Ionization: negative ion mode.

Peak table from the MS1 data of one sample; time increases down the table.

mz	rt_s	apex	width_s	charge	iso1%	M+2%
242.944	111	2.0e3	175	-	-	-
222.956	153	2.2e3	145	-	-	-
174.956	162	1.3e3	61	-	-	-
180.973	189	1.4e3	223	-	-	-
174.956	202	1.3e3	109	-	-	-
226.966	280	5.2e3	9	-	-	-
454.928	281	1.5e4	20	-	-	-
540.913	281	1.2e4	18	1	55	59
450.918	281	8.4e3	20	-	-	-
573.874	281	4.3e3	15	-	-	-
426.933	281	3.4e3	9	-	-	-
436.924	281	2.9e3	9	-	-	-
714.881	281	2.7e3	7	-	-	-
568.909	283	1.5e4	18	-	-	-
656.892	283	1.1e4	15	-	-	-
569.910	283	9.3e3	18	-	-	-
690.046	283	8.6e3	20	1	55	-
504.898	283	7.4e3	18	-	-	-
264.928	283	4.9e3	15	-	-	-
804.027	283	4.8e3	15	-	-	-
688.853	283	4.4e3	14	-	-	-
574.871	283	4.0e3	15	-	-	-
137.479	283	3.5e3	14	-	-	-
576.065	284	1.5e4	20	1	39	-
654.895	284	1.4e4	15	-	-	-
262.930	284	9.4e3	15	-	-	-
762.870	284	8.4e3	14	-	-	-
772.873	284	7.4e3	12	2	83	-
769.878	284	6.9e3	14	-	-	-
647.893	284	6.8e3	14	-	-	-
376.911	284	6.2e3	18	-	-	-
490.892	284	6.1e3	15	-	-	-
342.945	284	4.7e3	10	-	-	-
358.945	284	4.3e3	12	-	-	-
360.941	284	4.3e3	9	-	-	-
544.911	284	3.0e3	6	-	-	-
790.869	285	1.3e4	12	1	65	44
754.829	285	1.2e4	11	-	-	-
655.896	285	1.2e4	14	-	-	-
931.850	285	1.1e4	8	-	-	-
570.906	285	9.4e3	18	1	45	-
821.868	285	8.7e3	11	2	88	-
657.894	285	8.5e3	10	-	-	-
768.877	285	8.3e3	14	-	-	-
648.888	285	7.3e3	15	-	-	-
276.954	285	7.0e3	11	-	-	-
680.880	285	6.5e3	12	-	-	-
993.841	285	6.0e3	7	-	-	-
1049.835	285	6.0e3	9	-	-	-
687.855	285	5.2e3	12	-	-	-
884.856	285	4.5e3	11	-	-	-
877.860	285	4.2e3	9	2	164	-
689.855	285	3.8e3	14	-	-	-
882.858	285	3.4e3	8	-	-	-
815.872	287	1.5e4	11	-	-	-
729.384	287	1.4e4	8	-	-	-
390.935	287	1.4e4	12	-	-	-
683.891	287	1.3e4	15	-	-	-
615.402	287	1.3e4	8	-	-	-
250.461	287	1.3e4	11	2	47	-
558.412	287	1.2e4	8	-	-	-
672.393	287	1.2e4	8	-	-	-
193.470	287	1.1e4	14	-	-	-
763.873	287	1.1e4	9	2	77	-
705.884	287	1.0e4	11	1	72	76
798.871	287	9.9e3	14	1	45	48
1071.829	287	9.1e3	8	-	-	-
930.850	287	9.1e3	9	-	-	-
771.875	287	8.9e3	14	-	-	-
770.875	287	8.9e3	14	-	-	-
1186.807	287	8.6e3	7	1	102	-
912.855	287	7.9e3	11	1	61	-
307.452	287	7.8e3	8	2	51	-
244.964	287	7.8e3	14	-	-	-
679.882	287	7.7e3	14	-	-	-
426.920	287	7.6e3	11	-	-	-
958.345	287	7.5e3	5	-	-	-
905.850	287	7.5e3	12	1	85	-
675.391	287	7.5e3	11	-	-	-
492.889	287	7.2e3	10	-	-	-
658.893	287	7.1e3	14	-	-	-
1046.833	287	6.5e3	8	1	94	77
765.377	287	6.5e3	9	2	94	-
716.882	287	6.4e3	15	-	-	-
572.873	287	6.2e3	15	-	-	-
929.855	287	6.1e3	9	-	-	-
1024.833	287	6.0e3	9	-	-	-
649.891	287	5.9e3	15	2	112	-
992.842	287	5.8e3	8	-	-	-
874.856	287	5.5e3	9	-	-	-
936.850	287	5.2e3	8	-	-	-
935.348	287	5.0e3	5	2	181	-
645.895	287	4.5e3	8	-	-	-
830.863	287	4.2e3	18	-	-	-
660.894	287	3.3e3	12	-	-	-
961.845	288	1.5e4	8	1	40	42
136.480	288	1.5e4	14	-	-	-
814.870	288	1.4e4	11	-	-	-
561.907	288	1.4e4	18	-	-	-
760.874	288	1.3e4	12	1	56	-
